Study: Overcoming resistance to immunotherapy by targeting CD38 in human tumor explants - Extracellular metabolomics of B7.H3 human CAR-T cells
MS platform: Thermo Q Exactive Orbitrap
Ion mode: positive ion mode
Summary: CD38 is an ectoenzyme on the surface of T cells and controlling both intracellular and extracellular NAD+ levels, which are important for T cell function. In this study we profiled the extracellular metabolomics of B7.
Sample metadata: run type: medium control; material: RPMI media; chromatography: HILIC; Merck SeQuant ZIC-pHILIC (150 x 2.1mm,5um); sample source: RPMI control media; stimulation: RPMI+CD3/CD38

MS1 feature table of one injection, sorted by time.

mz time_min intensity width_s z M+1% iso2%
482.294 1.96 1.0e6 13 - - -
160.033 1.98 3.4e6 9 - - -
494.325 1.98 2.9e6 18 1 27 -
130.065 1.98 1.1e6 7 - - -
500.305 1.98 1.1e6 13 - - -
76.909 1.98 8.5e5 9 - - -
508.341 1.98 8.2e5 14 - - -
161.040 1.99 2.9e6 10 - - -
76.798 1.99 2.6e6 8 - - -
251.185 1.99 2.1e6 10 - - -
217.064 1.99 1.6e6 10 - - -
505.212 1.99 1.5e6 14 - - -
210.149 1.99 1.5e6 10 - - -
313.098 1.99 1.3e6 10 - - -
381.167 1.99 1.0e6 17 - - -
606.345 1.99 9.9e5 17 - - -
75.026 1.99 5.6e5 9 - - -
70.065 1.99 5.3e5 13 - - -
198.053 2.01 2.4e6 10 - - -
83.775 2.01 2.1e6 9 - - -
87.026 2.01 1.6e6 9 - - -
182.025 2.01 1.6e6 5 - - -
76.797 2.01 1.5e6 10 - - -
115.036 2.01 1.4e6 5 - - -
510.170 2.01 1.1e6 7 - - -
143.035 2.01 1.1e6 7 - - -
565.363 2.01 1.0e6 11 - - -
468.309 2.01 9.9e5 16 - - -
148.076 2.01 9.7e5 9 - - -
76.909 2.01 9.5e5 6 - - -
713.168 2.01 9.4e5 11 - - -
446.296 2.01 6.7e5 10 - - -
177.068 2.03 3.1e6 10 - - -
91.053 2.03 2.8e6 9 - - -
100.021 2.03 1.6e6 10 - - -
344.298 2.03 1.5e6 13 - - -
291.116 2.03 7.9e5 8 - - -
159.092 2.03 4.7e5 8 - - -
393.160 2.05 1.8e6 11 - - -
120.081 2.05 1.7e6 9 - - -
257.128 2.05 8.2e5 15 - - -
91.736 2.05 5.3e5 9 - - -
174.058 2.07 2.6e6 10 - - -
367.176 2.07 1.7e6 9 - - -
366.148 2.07 7.7e5 19 - - -
399.118 2.07 6.0e5 14 - - -
128.053 2.09 2.1e6 8 - - -
98.071 2.09 1.9e6 19 - - -
140.082 2.09 1.6e6 15 - - -
263.121 2.09 1.4e6 10 - - -
240.232 2.09 1.3e6 13 - - -
101.071 2.09 1.3e6 5 - - -
665.208 2.09 1.2e6 7 - - -
349.183 2.09 1.2e6 9 - - -
393.209 2.09 1.1e6 7 - - -
136.087 2.09 1.0e6 11 - - -
307.166 2.09 9.6e5 10 - - -
375.098 2.09 9.4e5 18 - - -
467.348 2.09 7.1e5 8 - - -
353.048 2.11 3.1e6 7 1 20 -
432.311 2.11 2.8e6 8 1 24 -
414.301 2.11 1.8e6 8 - - -
371.227 2.11 1.2e6 8 - - -
617.246 2.11 1.1e6 6 - - -
415.304 2.11 8.8e5 5 - - -
295.227 2.11 8.0e5 7 - - -
761.587 2.11 7.8e5 6 - - -
198.185 2.11 4.8e5 6 - - -
170.118 2.13 2.6e6 13 - - -
450.322 2.13 2.5e6 9 - - -
533.326 2.13 1.8e6 8 - - -
347.083 2.13 1.6e6 10 - - -
193.144 2.13 1.2e6 6 - - -
399.259 2.13 8.5e5 6 - - -
231.149 2.13 8.3e5 15 - - -
266.173 2.13 6.6e5 7 - - -
253.143 2.15 2.5e6 7 - - -
151.050 2.15 2.1e6 7 - - -
251.175 2.15 2.1e6 8 - - -
135.102 2.15 1.8e6 6 - - -
250.155 2.15 7.6e5 5 - - -
349.258 2.15 7.2e5 5 - - -
232.108 2.15 7.2e5 9 - - -
293.113 2.15 7.0e5 8 - - -
211.144 2.15 6.3e5 10 - - -
578.339 2.15 6.0e5 5 - - -
167.118 2.15 4.8e5 10 - - -
212.201 2.15 4.2e5 5 - - -
281.138 2.15 4.1e5 5 - - -
214.180 2.15 3.8e5 14 - - -
326.134 2.15 3.7e5 8 - - -
321.091 2.17 2.3e6 7 - - -
212.165 2.17 2.2e6 6 - - -
315.264 2.17 1.9e6 7 - - -
329.093 2.17 1.8e6 18 - - -
339.155 2.17 1.6e6 6 - - -
226.071 2.17 1.5e6 7 - - -
233.124 2.17 1.2e6 6 - - -
225.123 2.17 1.2e6 6 - - -
450.270 2.17 1.2e6 7 - - -
534.313 2.17 1.2e6 6 - - -
267.077 2.17 1.0e6 6 - - -
280.166 2.17 9.6e5 9 - - -
206.045 2.17 9.4e5 15 - - -
368.095 2.17 7.9e5 6 - - -
510.320 2.17 6.7e5 6 - - -
316.248 2.17 6.5e5 8 - - -
109.101 2.17 6.0e5 56 - - -
267.159 2.17 5.4e5 8 - - -
293.149 2.17 4.5e5 18 - - -
230.129 2.17 4.2e5 5 - - -
260.113 2.17 3.7e5 8 - - -
202.119 2.17 3.6e5 5 - - -
250.108 2.19 3.4e6 6 - - -
490.286 2.19 2.1e6 6 - - -
212.101 2.19 1.7e6 7 - - -
620.364 2.19 1.6e6 6 - - -
305.157 2.19 1.4e6 7 - - -
229.155 2.19 1.1e6 6 - - -
155.118 2.19 1.0e6 7 - - -
230.175 2.19 9.8e5 6 - - -
453.344 2.19 8.6e5 7 - - -
362.254 2.19 5.9e5 5 - - -
222.124 2.19 5.8e5 7 - - -
282.091 2.19 5.4e5 5 - - -
142.123 2.19 5.4e5 51 - - -
373.082 2.19 5.3e5 10 - - -
293.095 2.19 5.3e5 5 - - -
221.139 2.19 5.2e5 8 - - -
321.131 2.19 5.1e5 5 - - -
345.067 2.19 4.6e5 13 - - -
297.102 2.19 4.4e5 6 - - -
237.160 2.19 4.1e5 10 - - -
167.107 2.19 4.0e5 10 - - -
230.139 2.19 3.9e5 9 - - -
266.150 2.19 3.8e5 8 - - -
265.155 2.19 3.7e5 7 - - -
237.149 2.19 3.7e5 7 - - -
545.208 2.20 3.6e6 6 1 22 -
466.201 2.20 3.6e6 5 1 17 -
402.234 2.20 3.0e6 6 1 18 -
446.260 2.20 2.9e6 5 - - -
274.107 2.20 2.4e6 6 1 25 -
247.119 2.20 2.2e6 13 - - -
219.057 2.20 2.1e6 7 - - -
249.124 2.20 2.1e6 7 - - -
231.113 2.20 1.9e6 9 - - -
325.103 2.20 1.7e6 9 1 17 -
261.131 2.20 1.6e6 5 - - -
174.149 2.20 1.6e6 8 - - -
288.217 2.20 1.5e6 6 - - -
151.087 2.20 1.4e6 9 - - -
184.170 2.20 1.3e6 7 - - -
340.260 2.20 1.3e6 7 - - -
466.317 2.20 1.2e6 6 - - -
281.096 2.20 1.2e6 6 - - -
198.149 2.20 1.2e6 5 - - -
262.151 2.20 1.1e6 8 - - -
279.098 2.20 1.0e6 21 - - -
198.113 2.20 1.0e6 17 - - -
566.137 2.20 9.4e5 7 - - -
302.233 2.20 8.7e5 6 - - -
347.104 2.20 8.7e5 20 - - -
299.149 2.20 7.9e5 8 - - -
291.134 2.20 7.7e5 13 - - -
606.349 2.20 7.0e5 6 - - -
177.103 2.20 6.8e5 33 - - -
235.054 2.20 6.4e5 10 - - -
220.043 2.20 6.2e5 5 - - -
253.155 2.20 6.0e5 8 - - -
135.081 2.20 5.9e5 8 - - -
500.186 2.20 5.7e5 5 - - -
278.113 2.20 5.6e5 9 - - -
255.159 2.20 5.2e5 8 - - -
261.069 2.20 5.0e5 9 - - -
152.107 2.20 4.9e5 14 - - -
165.076 2.20 4.7e5 6 - - -
235.133 2.20 4.7e5 8 - - -
313.176 2.20 4.6e5 24 - - -
294.109 2.20 4.6e5 17 - - -
307.129 2.20 4.5e5 7 - - -
179.128 2.20 4.4e5 6 - - -
315.133 2.20 3.9e5 9 - - -
73.076 2.22 3.2e6 7 - - -
253.165 2.22 2.8e6 8 - - -
275.147 2.22 2.1e6 8 - - -
137.082 2.22 2.0e6 7 - - -
110.072 2.22 1.5e6 7 - - -
111.092 2.22 1.2e6 9 - - -
147.102 2.22 1.0e6 6 - - -
125.082 2.22 9.8e5 11 - - -
128.082 2.22 9.6e5 10 - - -
476.093 2.22 9.5e5 6 - - -
311.207 2.22 8.4e5 10 - - -
284.133 2.22 7.9e5 7 - - -
162.076 2.22 7.3e5 12 - - -
222.113 2.22 6.8e5 15 - - -
161.117 2.22 6.7e5 6 - - -
149.082 2.22 6.6e5 7 - - -
193.109 2.22 6.4e5 13 - - -
